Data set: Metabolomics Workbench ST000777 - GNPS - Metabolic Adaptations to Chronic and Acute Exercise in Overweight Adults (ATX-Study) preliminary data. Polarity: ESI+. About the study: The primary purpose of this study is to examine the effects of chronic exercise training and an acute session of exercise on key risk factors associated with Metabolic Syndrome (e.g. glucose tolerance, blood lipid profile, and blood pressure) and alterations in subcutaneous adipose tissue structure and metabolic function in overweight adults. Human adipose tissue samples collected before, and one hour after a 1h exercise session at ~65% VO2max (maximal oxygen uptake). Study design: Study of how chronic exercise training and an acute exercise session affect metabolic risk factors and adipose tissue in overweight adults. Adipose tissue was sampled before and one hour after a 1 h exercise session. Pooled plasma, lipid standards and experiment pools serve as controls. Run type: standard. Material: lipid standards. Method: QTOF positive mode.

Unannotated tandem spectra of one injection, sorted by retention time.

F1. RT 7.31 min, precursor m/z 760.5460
184.0722 | 4.0
445.1958 | 4.1
492.3292 | 7.8
579.5376 | 26.7
628.2792 | 4.4
671.3090 | 3.0
760.5361 | 100.0

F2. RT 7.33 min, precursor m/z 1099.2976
579.5106 | 16.7
579.5356 | 71.8
720.5486 | 5.6
762.6132 | 57.4
763.6181 | 5.7
1099.2867 | 100.0

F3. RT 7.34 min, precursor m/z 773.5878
184.0736 | 12.6
601.5197 | 7.3
725.4886 | 5.9
725.5169 | 8.1
762.6021 | 100.0
763.6125 | 4.3
773.5888 | 22.3

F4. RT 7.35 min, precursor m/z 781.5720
492.3009 | 1.5
492.3442 | 18.5
511.3255 | 3.9
579.5355 | 8.0
646.4155 | 2.5
646.4451 | 6.9
654.2928 | 4.4
741.4777 | 7.1
762.5935 | 8.5
781.5754 | 100.0

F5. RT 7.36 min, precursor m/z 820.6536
184.0727 | 14.2
762.6002 | 100.0
820.6547 | 21.6

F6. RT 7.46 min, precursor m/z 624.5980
59.0621 | 8.1
624.6033 | 100.0

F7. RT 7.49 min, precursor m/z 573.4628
59.0638 | 16.5
453.1931 | 3.1
573.4677 | 100.0

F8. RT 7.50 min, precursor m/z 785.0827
146.9826 | 15.1
455.2579 | 4.8
579.5345 | 32.7
601.5167 | 68.2
725.5120 | 100.0
726.5107 | 8.7
785.0906 | 16.7

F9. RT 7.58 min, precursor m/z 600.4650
133.0853 | 4.5
415.2481 | 15.8
600.4633 | 100.0

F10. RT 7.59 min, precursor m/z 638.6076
283.2592 | 9.5
311.2963 | 19.3
638.6082 | 100.0

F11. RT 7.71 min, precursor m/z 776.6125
184.0733 | 12.2
445.2119 | 5.2
446.2032 | 12.2
716.4653 | 72.5
776.6069 | 100.0

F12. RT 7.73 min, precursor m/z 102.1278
58.0708 | 1.4
60.0478 | 22.5
60.0839 | 24.0
102.1303 | 100.0

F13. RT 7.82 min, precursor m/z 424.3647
71.0882 | 2.5
154.9287 | 7.3
239.1530 | 45.5
259.9784 | 19.0
424.3656 | 100.0

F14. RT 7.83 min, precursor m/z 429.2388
88.1068 | 5.2
102.1196 | 5.6
300.1592 | 9.6
341.0330 | 10.2
429.2388 | 100.0

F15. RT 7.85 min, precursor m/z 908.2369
223.0666 | 1.6
265.0218 | 1.3
266.9939 | 5.8
281.0479 | 6.5
297.0887 | 3.3
341.0220 | 7.0
355.0674 | 17.7
371.1024 | 22.2
429.0922 | 11.6
445.1202 | 11.0
519.1381 | 1.2
521.1145 | 2.5
784.5768 | 3.1
908.2328 | 100.0

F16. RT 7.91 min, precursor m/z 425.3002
88.1128 | 10.5
98.9760 | 14.9
104.9915 | 11.5
172.9707 | 9.8
202.9515 | 10.7
216.9420 | 11.0
216.9722 | 16.5
244.9169 | 46.8
327.2798 | 13.5
364.9652 | 42.8
364.9814 | 14.3
364.9992 | 100.0
407.2433 | 15.1

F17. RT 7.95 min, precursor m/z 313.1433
91.0559 | 49.6
121.0285 | 9.2
149.0225 | 100.0
205.0823 | 42.8
294.8889 | 30.8
313.1429 | 39.2

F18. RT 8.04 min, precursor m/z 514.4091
88.1141 | 40.0
413.2623 | 62.3
454.1481 | 25.5
514.4128 | 100.0

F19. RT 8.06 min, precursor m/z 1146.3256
207.0352 | 1.5
221.0856 | 3.1
223.0623 | 1.7
265.0293 | 0.8
266.9974 | 2.2
281.0536 | 3.9
297.0840 | 3.2
341.0245 | 4.3
355.0710 | 18.4
371.1007 | 13.2
429.0900 | 15.4
445.1173 | 13.2
503.1142 | 6.4
503.1280 | 1.1
519.1368 | 6.0
577.1290 | 2.8
651.1400 | 1.3
667.1671 | 1.3
741.2012 | 0.9
1095.2338 | 1.1
1111.2936 | 11.1
1146.3206 | 100.0

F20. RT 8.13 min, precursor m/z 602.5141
88.1119 | 43.1
212.1201 | 17.0
215.1237 | 3.7
416.2594 | 8.5
417.2552 | 14.0
441.3730 | 1.7
542.2555 | 3.9
602.5151 | 100.0

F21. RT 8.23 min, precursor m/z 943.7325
411.9456 | 4.2
413.2637 | 100.0
553.3694 | 4.8
553.4461 | 30.9
925.4937 | 14.6
943.7405 | 48.8

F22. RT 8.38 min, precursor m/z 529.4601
57.0755 | 2.7
88.1151 | 5.0
102.1262 | 3.9
138.0931 | 2.1
139.1202 | 1.4
139.1252 | 3.2
147.0434 | 19.1
165.0535 | 14.9
186.1548 | 1.6
221.1156 | 19.0
259.1691 | 24.9
397.1539 | 3.6
409.0697 | 3.6
409.1924 | 3.6
446.2404 | 1.3
469.2259 | 7.7
469.2626 | 5.2
473.3887 | 3.9
485.1842 | 5.2
529.4545 | 100.0

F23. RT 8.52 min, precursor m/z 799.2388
59.0615 | 2.8
149.0233 | 4.4
391.2863 | 8.7
391.3044 | 1.6
392.2864 | 4.7
635.5875 | 4.0
737.4372 | 4.3
738.9730 | 3.3
739.0778 | 4.9
799.2471 | 100.0

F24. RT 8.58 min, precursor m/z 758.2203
147.0650 | 1.7
207.0307 | 1.2
221.0844 | 3.1
266.9996 | 1.0
281.0513 | 14.8
295.1030 | 0.7
326.9672 | 1.5
341.0176 | 6.9
355.0698 | 4.9
415.0372 | 4.5
429.0880 | 7.8
503.1082 | 10.4
758.2219 | 100.0

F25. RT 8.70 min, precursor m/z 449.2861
59.0628 | 25.2
88.1116 | 1.0
280.9159 | 2.4
344.9669 | 4.7
387.0946 | 1.1
388.9602 | 3.2
389.0317 | 1.4
449.2838 | 100.0

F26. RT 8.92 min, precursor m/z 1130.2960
266.9987 | 1.8
281.0514 | 3.2
297.0825 | 1.1
341.0175 | 4.6
355.0702 | 12.1
371.1013 | 16.3
429.0913 | 7.3
445.1201 | 12.0
503.1122 | 1.3
519.1369 | 2.4
1130.2970 | 100.0

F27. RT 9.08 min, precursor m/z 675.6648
360.3522 | 20.7
640.6279 | 100.0
675.6654 | 14.4

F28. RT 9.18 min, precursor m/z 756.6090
337.2419 | 22.9
397.2911 | 2.9
696.5823 | 32.1
756.6039 | 100.0

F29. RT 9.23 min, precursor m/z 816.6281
337.2398 | 14.6
696.5849 | 30.2
756.6045 | 100.0

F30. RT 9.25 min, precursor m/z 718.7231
59.0630 | 13.7
59.0709 | 9.3
88.1130 | 5.4
184.0730 | 100.0
185.0790 | 8.7
640.6389 | 38.8
641.6310 | 45.3
701.5376 | 25.4

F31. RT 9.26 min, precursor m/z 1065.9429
149.0216 | 7.2
261.1533 | 9.7
279.1628 | 9.1
391.2849 | 100.0
640.6300 | 66.4
675.6599 | 33.9
1065.9384 | 20.4

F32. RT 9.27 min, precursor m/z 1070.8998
413.2662 | 85.4
680.6214 | 100.0
1070.8997 | 80.6

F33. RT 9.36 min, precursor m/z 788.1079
483.6548 | 24.6
484.6591 | 31.0
485.6672 | 14.9
486.6707 | 2.3
579.8620 | 1.4
610.8523 | 1.8
610.8959 | 1.5
611.8770 | 28.6
612.8621 | 2.9
612.8873 | 7.0
613.8906 | 4.6
666.8165 | 1.5
700.4889 | 1.6
788.1138 | 100.0

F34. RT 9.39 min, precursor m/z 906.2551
221.0749 | 0.9
266.9965 | 1.3
281.0534 | 3.0
295.1002 | 0.8
341.0176 | 4.0
355.0722 | 11.3
415.0413 | 1.0
429.0881 | 17.1
889.2234 | 0.7
906.2623 | 100.0

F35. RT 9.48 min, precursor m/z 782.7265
88.1131 | 24.4
184.0714 | 10.6
227.0569 | 2.0
392.1857 | 1.3
476.3048 | 1.4
476.3340 | 5.7
477.3318 | 17.0
601.5353 | 1.6
681.4836 | 1.7
722.4609 | 10.5
722.4929 | 8.7
744.4622 | 5.3
747.5944 | 25.8
747.6129 | 10.7
764.4836 | 18.0
782.7284 | 100.0

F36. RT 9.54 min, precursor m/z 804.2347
281.0504 | 7.4
341.0190 | 6.4
355.0678 | 22.3
371.0995 | 16.6
413.2670 | 47.4
414.2694 | 17.9
429.0962 | 9.9
445.1187 | 7.3
498.6795 | 8.5
499.6806 | 100.0
500.6887 | 98.4
501.6922 | 47.1
502.6967 | 4.3
611.8793 | 80.4
612.8782 | 36.5
613.8964 | 15.2
804.2333 | 20.6

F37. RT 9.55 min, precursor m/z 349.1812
166.9972 | 26.1
212.8931 | 7.4
254.9064 | 32.2
277.8896 | 12.6
277.9059 | 21.0
286.8972 | 24.6
286.9141 | 17.1
295.8959 | 13.0
295.9053 | 39.0
296.9123 | 67.4
304.9793 | 17.6
305.0075 | 15.4
314.9212 | 82.8
331.9514 | 100.0
349.1853 | 71.9

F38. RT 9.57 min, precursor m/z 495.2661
102.1273 | 4.8
103.1323 | 4.6
301.1401 | 5.9
356.9667 | 8.5
371.9474 | 8.7
413.2679 | 100.0
434.9800 | 7.0

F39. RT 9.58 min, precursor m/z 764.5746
102.1288 | 6.8
184.0724 | 4.9
579.5345 | 100.0

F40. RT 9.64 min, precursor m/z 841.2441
207.0296 | 7.4
223.0659 | 11.5
251.0920 | 6.5
266.9930 | 16.8
281.0481 | 46.6
297.0835 | 7.1
298.0898 | 3.6
341.0187 | 17.1
355.0681 | 67.9
371.0974 | 60.0
429.0863 | 38.4
445.1374 | 22.8
503.1035 | 18.5
737.4404 | 5.6
763.5096 | 8.5
841.2417 | 100.0
